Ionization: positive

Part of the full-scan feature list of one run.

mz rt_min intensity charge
583.607 15.53 3.7e1 -
477.409 15.53 7.2e1 -
519.472 15.53 7.0e1 -
568.583 15.53 6.0e1 -
610.631 15.53 5.2e1 -
101.509 15.53 4.7e1 -
363.288 15.53 4.4e1 -
575.426 15.53 4.4e1 -
448.381 15.53 4.2e1 -
302.899 15.53 3.7e1 -
223.989 15.54 1.0e2 -
658.523 15.54 9.5e1 -
588.550 15.54 8.2e1 -
531.462 15.54 6.9e1 -
485.391 15.54 6.3e1 -
672.531 15.54 5.2e1 -
450.388 15.54 5.0e1 -
533.374 15.54 4.5e1 -
273.172 15.54 4.4e1 -
633.607 15.54 4.2e1 -
282.276 15.54 3.1e1 -
584.623 15.54 3.1e1 -
578.559 15.55 1.0e2 -
460.378 15.55 4.2e1 -
438.385 15.56 1.1e2 -
498.403 15.56 9.6e1 -
401.291 15.56 8.5e1 -
533.484 15.56 7.8e1 -
644.608 15.56 7.4e1 -
502.432 15.56 5.7e1 -
613.528 15.56 5.5e1 -
500.415 15.56 4.9e1 -
577.400 15.56 3.3e1 -
636.637 15.57 6.9e1 -
475.401 15.57 6.3e1 -
513.516 15.57 4.4e1 -
533.365 15.57 4.1e1 -
420.352 15.57 3.2e1 -
608.606 15.58 9.8e1 -
396.339 15.58 7.7e1 -
478.430 15.58 7.7e1 -
484.484 15.58 7.6e1 -
659.534 15.58 6.9e1 -
451.387 15.58 6.0e1 -
619.453 15.58 4.6e1 -
638.662 15.58 4.6e1 -
407.340 15.58 4.3e1 -
580.578 15.58 1.0e2 -
602.560 15.58 8.5e1 -
504.459 15.58 8.1e1 -
558.497 15.58 7.1e1 -
491.433 15.58 7.0e1 -
616.579 15.58 7.0e1 -
567.572 15.58 6.4e1 -
415.302 15.58 5.3e1 -
245.883 15.58 4.4e1 -
349.287 15.58 4.1e1 -
542.559 15.58 2.9e1 -
454.379 15.59 1.1e2 -
424.368 15.59 1.0e2 -
507.469 15.59 9.0e1 -
529.434 15.59 8.2e1 -
702.539 15.59 8.1e1 1
553.548 15.59 5.9e1 -
647.620 15.59 5.3e1 -
514.427 15.59 4.8e1 -
547.390 15.59 4.2e1 -
611.623 15.59 4.1e1 -
640.562 15.59 4.1e1 -
368.310 15.59 3.7e1 -
696.626 15.59 3.4e1 -
398.367 15.59 3.2e1 -
434.373 15.59 3.1e1 -
417.326 15.59 3.1e1 -
629.595 15.59 3.0e1 -
525.401 15.59 2.9e1 -
532.486 15.60 1.1e2 -
512.524 15.60 8.7e1 -
620.610 15.60 8.4e1 -
632.602 15.60 7.8e1 -
612.537 15.60 6.3e1 -
631.504 15.60 5.8e1 -
540.442 15.60 5.4e1 -
115.966 15.60 4.9e1 -
573.522 15.60 4.5e1 -
707.497 15.60 4.4e1 -
273.165 15.60 4.2e1 -
302.899 15.60 3.3e1 -
661.638 15.60 3.2e1 -
551.528 15.61 8.3e1 -
422.369 15.61 6.9e1 -
505.445 15.61 6.6e1 -
448.385 15.61 5.1e1 -
674.660 15.61 5.0e1 -
407.332 15.61 4.6e1 -
500.408 15.61 4.4e1 -
635.626 15.61 4.4e1 -
412.379 15.61 4.2e1 -
744.576 15.61 3.8e1 -
282.281 15.61 3.6e1 -
561.515 15.62 6.7e1 -
582.592 15.62 6.6e1 -
486.386 15.62 5.0e1 -
610.518 15.62 4.5e1 -
674.503 15.62 4.2e1 -
354.293 15.62 4.1e1 -
541.552 15.62 4.0e1 -
542.571 15.62 2.8e1 -
535.499 15.63 1.0e2 -
585.488 15.63 6.7e1 -
436.383 15.63 6.4e1 -
490.443 15.63 6.3e1 -
545.479 15.63 6.3e1 -
450.399 15.63 5.9e1 -
660.509 15.63 4.8e1 -
597.613 15.63 4.4e1 -
514.529 15.63 3.4e1 -
397.348 15.63 3.3e1 -
482.472 15.64 1.0e2 -
498.397 15.64 9.6e1 -
492.453 15.64 8.7e1 -
572.516 15.64 8.0e1 -
335.280 15.64 8.0e1 -
624.637 15.64 5.9e1 -
499.410 15.64 5.8e1 -
433.346 15.64 5.3e1 -
554.469 15.64 5.2e1 -
461.371 15.64 4.6e1 -
747.585 15.64 3.7e1 -
751.531 15.64 3.7e1 -
485.383 15.64 1.0e2 -
530.467 15.64 8.4e1 -
544.477 15.64 7.7e1 -
484.491 15.64 7.0e1 -
291.253 15.64 4.5e1 -
555.447 15.64 3.7e1 -
760.593 15.64 3.7e1 -
158.971 15.64 3.4e1 -
667.591 15.64 3.1e1 -
441.372 15.65 8.0e1 -
443.339 15.65 7.8e1 -
568.572 15.65 7.7e1 -
648.641 15.65 7.4e1 -
396.333 15.65 7.4e1 -
513.408 15.65 5.6e1 -
703.561 15.65 5.2e1 -
363.292 15.65 4.4e1 -
676.684 15.65 3.9e1 -
474.406 15.65 3.9e1 -
717.549 15.65 2.9e1 -
542.443 15.66 1.2e2 -
424.373 15.66 8.9e1 -
589.545 15.66 7.1e1 -
575.536 15.66 6.7e1 -
517.453 15.66 5.7e1 -
541.445 15.66 4.1e1 -
621.629 15.66 4.1e1 -
672.642 15.66 3.8e1 -
682.599 15.66 3.4e1 -
651.642 15.66 3.3e1 -
241.885 15.66 3.0e1 -
480.449 15.67 1.1e2 -
526.529 15.67 1.0e2 -
423.356 15.67 8.4e1 -
642.557 15.67 8.2e1 -
495.465 15.67 7.7e1 -
284.910 15.67 7.7e1 -
558.504 15.67 7.6e1 -
559.498 15.67 6.9e1 -
579.561 15.67 6.9e1 -
633.594 15.67 5.9e1 -
473.358 15.67 5.6e1 -
384.352 15.67 5.1e1 -
658.635 15.67 4.8e1 -
322.295 15.67 4.1e1 -
406.332 15.67 3.6e1 -
364.317 15.67 3.1e1 -
528.544 15.67 3.0e1 -
352.304 15.67 2.9e1 -
658.514 15.68 1.1e2 -
557.471 15.68 7.6e1 -
530.458 15.68 7.4e1 -
503.430 15.68 6.0e1 -
686.637 15.68 5.2e1 -
456.459 15.68 4.9e1 -
351.272 15.68 3.7e1 -
673.530 15.68 3.4e1 -
165.994 15.68 3.1e1 -
622.619 15.69 9.1e1 -
507.462 15.69 7.9e1 -
607.594 15.69 6.7e1 -
462.399 15.69 5.9e1 -
663.468 15.69 5.9e1 -
650.661 15.69 5.8e1 -
439.394 15.69 4.8e1 -
617.481 15.69 4.6e1 -
245.881 15.69 4.3e1 -
365.285 15.69 4.0e1 -
442.430 15.69 3.7e1 -
336.300 15.69 3.5e1 -
583.602 15.69 3.1e1 -
587.502 15.69 8.3e1 -
511.501 15.69 8.0e1 -
490.429 15.69 6.9e1 -
591.571 15.69 6.7e1 -
605.575 15.69 6.7e1 -
630.592 15.69 6.6e1 -
408.363 15.69 6.3e1 -
644.617 15.69 5.7e1 -
419.330 15.69 5.5e1 -
394.344 15.69 5.2e1 -
165.991 15.69 4.3e1 -
568.469 15.69 4.2e1 -
489.336 15.69 4.1e1 -
500.396 15.69 3.3e1 -
217.109 15.69 2.9e1 -
504.450 15.70 1.1e2 -
549.516 15.70 9.9e1 -
525.517 15.70 8.8e1 -
478.432 15.70 8.2e1 -
141.959 15.70 7.7e1 -
284.914 15.70 6.8e1 -
660.641 15.70 6.0e1 -
377.312 15.70 4.6e1 -
409.352 15.70 4.6e1 -
453.787 15.70 4.2e1 -
286.910 15.70 3.9e1 -
367.320 15.70 3.8e1 -
611.627 15.70 3.7e1 -
500.508 15.70 3.1e1 -
241.890 15.70 3.1e1 -
704.707 15.70 3.0e1 -
571.484 15.71 8.3e1 -
533.484 15.71 7.9e1 -
656.589 15.71 7.0e1 -
464.414 15.71 6.4e1 -
499.400 15.71 5.9e1 -
411.362 15.71 5.7e1 -
115.968 15.71 4.8e1 -
282.280 15.71 3.8e1 -
624.530 15.71 3.3e1 -
689.676 15.71 3.2e1 -
521.481 15.72 9.5e1 -
468.392 15.72 9.4e1 -
526.536 15.72 9.4e1 1
512.422 15.72 8.7e1 -
507.470 15.72 8.7e1 -
596.615 15.72 8.6e1 -
595.602 15.72 6.1e1 -
142.994 15.72 4.9e1 -
678.688 15.72 4.8e1 -
644.505 15.72 3.6e1 -
401.288 15.73 1.1e2 -
465.408 15.73 7.9e1 -
513.420 15.73 6.0e1 -
575.423 15.73 5.0e1 -
730.568 15.73 4.0e1 -
457.354 15.73 3.9e1 -
336.294 15.73 3.9e1 -
569.581 15.73 3.6e1 -
751.530 15.73 3.5e1 -
688.687 15.73 3.3e1 -
511.394 15.73 3.1e1 -
406.340 15.73 3.0e1 -
182.968 15.74 1.1e2 -
470.473 15.74 6.2e1 1
515.428 15.74 6.0e1 -
747.566 15.74 4.4e1 -
690.690 15.74 3.2e1 -
537.517 15.75 9.6e1 -
186.982 15.75 9.0e1 -
565.546 15.75 8.8e1 -
357.261 15.75 8.0e1 1
559.506 15.75 7.5e1 -
616.590 15.75 6.6e1 -
490.439 15.75 4.9e1 -
349.278 15.75 4.4e1 -
446.339 15.75 4.2e1 -
395.344 15.75 2.9e1 -
608.610 15.75 1.0e2 -
531.449 15.75 9.2e1 -
561.524 15.75 8.9e1 -
660.634 15.75 7.8e1 -
624.630 15.75 7.2e1 -
477.410 15.75 7.2e1 -
302.895 15.75 3.0e1 -
718.715 15.75 2.9e1 -
535.504 15.76 9.4e1 -
632.604 15.76 8.9e1 -
664.681 15.76 5.4e1 -
644.490 15.76 4.5e1 -
472.484 15.76 3.9e1 -
635.630 15.76 3.9e1 -
665.670 15.76 3.3e1 -
412.384 15.76 3.3e1 -
709.518 15.76 3.0e1 -
539.525 15.77 9.1e1 -
492.446 15.77 8.9e1 -
647.624 15.77 4.7e1 -
514.423 15.77 4.0e1 -
498.402 15.78 1.0e2 -
549.512 15.78 9.2e1 -
545.482 15.78 6.7e1 -
473.374 15.78 6.3e1 -
421.345 15.78 6.3e1 -
513.510 15.78 6.1e1 -
415.303 15.78 5.5e1 -
658.629 15.78 4.8e1 -
365.290 15.78 4.5e1 -
474.389 15.78 4.2e1 -
393.320 15.78 4.1e1 -
402.297 15.78 3.3e1 -
610.194 15.78 3.1e1 -
445.323 15.79 1.1e2 -
593.580 15.79 7.3e1 -
146.983 15.79 5.9e1 -
623.633 15.79 5.4e1 -
686.189 15.79 4.3e1 -
102.091 15.79 4.0e1 -
327.260 15.79 3.1e1 -
512.520 15.80 9.8e1 -
622.614 15.80 9.5e1 -
746.575 15.80 8.8e1 -
557.471 15.80 7.1e1 -
630.601 15.80 6.9e1 -
449.375 15.80 6.8e1 -
589.550 15.80 6.7e1 -
621.613 15.80 5.5e1 -
444.347 15.80 4.3e1 -
498.502 15.80 9.1e1 -
644.604 15.80 8.1e1 -
478.440 15.80 7.6e1 -
459.349 15.80 7.4e1 -
670.591 15.80 6.2e1 -
486.386 15.80 4.8e1 -
291.252 15.80 4.8e1 -
690.680 15.80 4.7e1 -
438.387 15.81 1.1e2 -
568.575 15.81 9.1e1 -
379.304 15.81 7.4e1 -
595.592 15.81 7.3e1 -
626.552 15.81 7.0e1 -
516.446 15.81 6.6e1 -
607.590 15.81 6.6e1 -
448.378 15.81 5.4e1 -
429.311 15.81 4.9e1 -
446.348 15.81 4.7e1 -
678.683 15.81 4.5e1 -
555.569 15.81 4.4e1 -
702.695 15.81 3.2e1 -
688.528 15.81 3.1e1 -
692.625 15.82 9.7e1 -
465.400 15.82 8.8e1 -
601.525 15.82 8.6e1 -
581.577 15.82 8.4e1 -
567.559 15.82 7.5e1 -
408.365 15.82 6.8e1 -
467.435 15.82 6.3e1 -
449.382 15.82 6.1e1 -
637.633 15.82 5.9e1 -
699.593 15.82 5.2e1 -
678.263 15.82 4.1e1 -
367.313 15.82 3.9e1 -
518.462 15.83 1.1e2 -
525.513 15.83 1.1e2 -
618.591 15.83 1.0e2 -
505.449 15.83 8.2e1 -
596.613 15.83 7.6e1 1
648.628 15.83 7.6e1 -
476.413 15.83 6.4e1 -
453.416 15.83 6.1e1 -
643.554 15.83 5.3e1 -
291.255 15.83 5.3e1 -
649.646 15.83 4.4e1 -
341.283 15.83 3.6e1 -
398.215 15.83 3.1e1 -
546.499 15.84 1.2e2 -
577.538 15.84 1.1e2 -
584.496 15.84 1.0e2 -
553.548 15.84 8.4e1 -
746.564 15.84 8.1e1 -
447.364 15.84 7.9e1 -
519.466 15.84 7.7e1 -
431.335 15.84 4.1e1 -
245.883 15.84 3.9e1 -
354.200 15.84 3.5e1 -
788.597 15.84 3.2e1 -
584.620 15.84 3.0e1 -
563.531 15.85 1.1e2 -
589.537 15.85 8.5e1 -
703.544 15.85 6.4e1 -
397.341 15.85 6.0e1 -
351.268 15.85 4.4e1 -
426.401 15.85 3.8e1 -
529.428 15.86 1.1e2 -
492.455 15.86 8.7e1 -
451.390 15.86 7.9e1 -
624.644 15.86 6.8e1 -
450.390 15.86 6.6e1 -
573.439 15.86 6.1e1 -
